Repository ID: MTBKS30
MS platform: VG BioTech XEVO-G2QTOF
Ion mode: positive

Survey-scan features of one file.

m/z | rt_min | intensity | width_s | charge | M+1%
97.967 | 0.24 | 9.1e1 | 3 | - | -
141.958 | 0.25 | 5.6e1 | 2 | - | -
141.957 | 0.59 | 4.3e1 | 2 | - | -
84.044 | 1.01 | 3.1e2 | 5 | - | -
83.030 | 1.36 | 5.5e1 | 6 | - | -
100.043 | 1.37 | 7.3e1 | 5 | - | -
100.037 | 1.37 | 7.1e1 | 6 | - | -
82.028 | 1.37 | 3.5e2 | 5 | - | -
84.044 | 1.47 | 2.6e2 | 9 | - | -
103.058 | 1.66 | 3.5e1 | 4 | - | -
93.068 | 1.77 | 2.0e2 | 1 | - | -
77.041 | 1.77 | 5.6e1 | 2 | - | -
121.064 | 1.81 | 1.3e3 | 2 | - | -
138.092 | 1.83 | 1.2e2 | 2 | - | -
93.068 | 1.83 | 5.8e1 | 1 | - | -
103.058 | 1.84 | 3.7e1 | 5 | - | -
151.075 | 2.05 | 6.9e2 | 3 | - | -
119.051 | 2.05 | 1.4e2 | 2 | - | -
91.052 | 2.06 | 7.7e1 | 2 | - | -
128.952 | 2.06 | 2.5e1 | 3 | - | -
120.080 | 2.27 | 3.9e2 | 4 | - | -
163.039 | 2.70 | 2.6e3 | 4 | - | -
117.032 | 2.70 | 1.5e2 | 3 | - | -
135.042 | 2.70 | 1.8e2 | 2 | - | -
118.065 | 2.78 | 4.0e2 | 2 | - | -
144.081 | 2.78 | 3.3e2 | 3 | - | -
115.055 | 2.78 | 1.2e2 | 3 | - | -
170.060 | 2.78 | 1.2e2 | 3 | - | -
146.060 | 2.79 | 1.1e3 | 3 | 1 | 12
143.074 | 2.79 | 1.7e2 | 3 | - | -
188.070 | 2.80 | 1.0e3 | 3 | - | -
91.054 | 2.80 | 1.8e2 | 4 | - | -
135.080 | 2.84 | 2.6e3 | 4 | - | -
103.053 | 2.84 | 8.5e1 | 1 | - | -
303.050 | 2.94 | 5.9e2 | 2 | - | -
627.161 | 2.95 | 1.2e2 | 2 | - | -
163.039 | 3.08 | 4.8e3 | 3 | 1 | 10
145.031 | 3.09 | 3.6e2 | 6 | - | -
135.046 | 3.09 | 2.6e2 | 6 | - | -
503.298 | 3.85 | 2.9e2 | 2 | - | -
